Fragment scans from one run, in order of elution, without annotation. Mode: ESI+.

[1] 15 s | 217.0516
|m/z (Th)|Intensity|
|-----|-----|
|214.917|100|
|198.941|56|
|186.039|31|
|203.014|30|
|172.014|29|
|137.010|29|
|194.028|29|
|191.996|28|
|208.015|28|
|164.017|27|

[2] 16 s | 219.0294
|m/z (Th)|Intensity|
|-----|-----|
|219.027|100|
|115.082|35|
|159.962|33|
|139.996|31|
|150.013|31|
|200.023|28|
|158.961|28|
|128.033|27|
|161.036|27|
|160.034|25|

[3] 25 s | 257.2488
|m/z (Th)|Intensity|
|-----|-----|
|239.146|100|
|124.117|63|
|237.222|58|
|106.050|55|
|184.957|55|
|257.252|55|
|223.192|51|
|197.109|50|
|175.089|49|
|211.023|49|

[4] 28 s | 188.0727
|m/z (Th)|Intensity|
|-----|-----|
|188.069|100|
|146.056|60|
|143.115|40|
|118.063|38|
|116.898|29|
|115.055|27|
|132.095|26|
|145.082|26|
|143.071|25|
|166.994|25|

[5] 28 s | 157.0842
|m/z (Th)|Intensity|
|-----|-----|
|157.082|100|
|109.065|36|
|110.076|35|
|117.053|34|
|141.089|27|
|115.050|26|
|155.039|22|
|137.022|18|

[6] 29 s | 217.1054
|m/z (Th)|Intensity|
|-----|-----|
|217.102|100|
|125.091|15|
|155.066|15|
|104.038|13|
|174.991|13|
|173.127|12|
|198.074|12|
|157.075|11|
|165.005|11|
|157.047|8|

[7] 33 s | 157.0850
|m/z (Th)|Intensity|
|-----|-----|
|157.083|100|
|113.063|28|
|138.056|27|
|76.879|25|
|125.015|23|
|137.022|22|
|130.117|21|
|155.101|4|

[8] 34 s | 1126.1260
|m/z (Th)|Intensity|
|-----|-----|
|205.096|100|
|922.001|42|
|923.006|36|
|188.070|23|
|1087.381|20|
|204.053|20|
|207.150|17|
|237.081|16|
|591.123|16|
|118.065|16|

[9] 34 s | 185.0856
|m/z (Th)|Intensity|
|-----|-----|
|146.056|100|
|115.053|64|
|183.099|63|
|148.035|57|
|153.053|54|
|118.938|51|
|118.060|46|
|144.987|44|
|163.935|43|
|100.930|42|

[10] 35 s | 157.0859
|m/z (Th)|Intensity|
|-----|-----|
|97.066|100|
|110.072|66|
|139.011|59|
|141.090|52|
|154.992|48|
|112.072|46|
|137.094|46|
|89.970|45|
|123.082|41|
|115.961|38|

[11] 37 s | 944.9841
|m/z (Th)|Intensity|
|-----|-----|
|944.991|100|
|364.060|67|
|779.022|67|
|504.942|64|
|670.068|64|
|409.853|59|
|484.948|59|
|922.078|58|
|204.022|56|
|655.975|56|

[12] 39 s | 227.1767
|m/z (Th)|Intensity|
|-----|-----|
|227.177|100|
|183.111|32|
|118.088|23|
|175.112|22|
|142.991|22|
|163.938|21|
|209.102|18|
|202.088|18|
|151.040|17|
|186.955|17|

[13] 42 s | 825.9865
|m/z (Th)|Intensity|
|-----|-----|
|699.286|100|
|506.872|91|
|171.098|83|
|645.988|80|
|752.538|80|
|471.898|74|
|700.165|65|
|382.878|59|
|690.190|57|
|720.864|57|

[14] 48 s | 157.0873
|m/z (Th)|Intensity|
|-----|-----|
|157.088|100|
|110.094|46|
|110.067|41|
|155.106|33|
|141.091|28|
|117.933|26|
|143.887|15|
|155.063|14|

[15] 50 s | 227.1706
|m/z (Th)|Intensity|
|-----|-----|
|227.173|100|
|207.051|60|
|139.947|53|
|157.082|51|
|184.954|50|
|211.111|46|
|207.012|43|
|179.058|42|
|132.947|40|
|120.017|39|

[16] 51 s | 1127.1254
|m/z (Th)|Intensity|
|-----|-----|
|205.097|100|
|922.015|69|
|188.072|62|
|923.022|53|
|146.068|31|
|115.084|30|
|707.737|30|
|566.980|29|
|858.951|28|
|1062.086|28|

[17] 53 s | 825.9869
|m/z (Th)|Intensity|
|-----|-----|
|429.123|100|
|455.923|89|
|606.817|71|
|689.892|71|
|804.185|70|
|183.092|68|
|671.831|66|
|259.055|64|
|355.931|62|
|737.475|61|

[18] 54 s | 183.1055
|m/z (Th)|Intensity|
|-----|-----|
|123.081|100|
|181.064|100|
|136.077|94|
|110.094|91|
|96.937|89|
|137.129|89|
|98.055|87|
|144.990|85|
|167.023|85|
|144.112|83|

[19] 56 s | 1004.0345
|m/z (Th)|Intensity|
|-----|-----|
|943.985|100|
|844.894|32|
|814.461|32|
|772.929|28|
|989.115|27|
|921.994|26|
|656.133|23|
|367.089|22|
|562.934|20|
|682.010|20|

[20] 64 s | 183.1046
|m/z (Th)|Intensity|
|-----|-----|
|141.958|100|
|165.097|100|
|165.053|86|
|76.075|84|
|126.070|84|
|112.035|80|
|97.978|77|
|120.910|71|
|169.046|61|
|165.079|59|

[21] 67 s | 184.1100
|m/z (Th)|Intensity|
|-----|-----|
|141.963|100|
|159.974|93|
|127.100|90|
|149.017|90|
|155.071|89|
|167.100|79|
|126.963|72|
|146.969|64|
|107.048|59|
|168.952|59|

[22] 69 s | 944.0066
|m/z (Th)|Intensity|
|-----|-----|
|668.452|100|
|779.223|92|
|737.433|79|
|721.672|77|
|866.476|77|
|654.983|75|
|874.932|68|
|882.472|68|
|895.633|68|
|438.980|60|

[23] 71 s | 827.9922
|m/z (Th)|Intensity|
|-----|-----|
|825.967|100|
|293.897|87|
|245.917|79|
|250.927|74|
|569.779|71|
|654.922|71|
|708.887|71|
|711.958|70|
|693.965|57|
|825.450|56|

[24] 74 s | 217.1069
|m/z (Th)|Intensity|
|-----|-----|
|217.108|100|
|130.997|52|
|174.989|50|
|107.085|42|
|183.100|39|
|130.895|36|
|183.124|34|
|164.093|16|

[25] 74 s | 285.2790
|m/z (Th)|Intensity|
|-----|-----|
|103.077|100|
|143.115|95|
|262.743|91|
|128.019|83|
|192.978|81|
|224.943|79|
|112.028|76|
|93.065|74|
|185.166|72|
|113.135|71|

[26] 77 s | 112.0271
|m/z (Th)|Intensity|
|-----|-----|
|80.317|100|

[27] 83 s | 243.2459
|m/z (Th)|Intensity|
|-----|-----|
|195.032|100|
|241.205|100|
|124.975|94|
|209.073|87|
|197.114|85|
|188.982|80|
|211.133|80|
|125.093|78|
|203.054|78|
|211.098|76|

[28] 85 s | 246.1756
|m/z (Th)|Intensity|
|-----|-----|
|246.175|100|
|225.012|52|
|227.152|45|
|186.941|43|
|209.122|43|
|141.006|42|
|208.148|42|
|198.949|39|
|226.954|37|
|185.060|36|

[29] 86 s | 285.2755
|m/z (Th)|Intensity|
|-----|-----|
|223.096|100|
|177.174|69|
|155.086|60|
|145.124|57|
|167.147|57|
|265.263|57|
|243.238|56|
|265.139|54|
|283.151|53|
|123.115|51|

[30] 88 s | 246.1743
|m/z (Th)|Intensity|
|-----|-----|
|246.171|100|
|214.009|46|
|187.099|42|
|183.089|35|
|244.238|35|
|227.999|28|
|211.130|27|
|207.010|26|
|205.963|20|
|244.120|15|

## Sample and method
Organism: Homo sapiens
MS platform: maXis
Material: skin swab
Study: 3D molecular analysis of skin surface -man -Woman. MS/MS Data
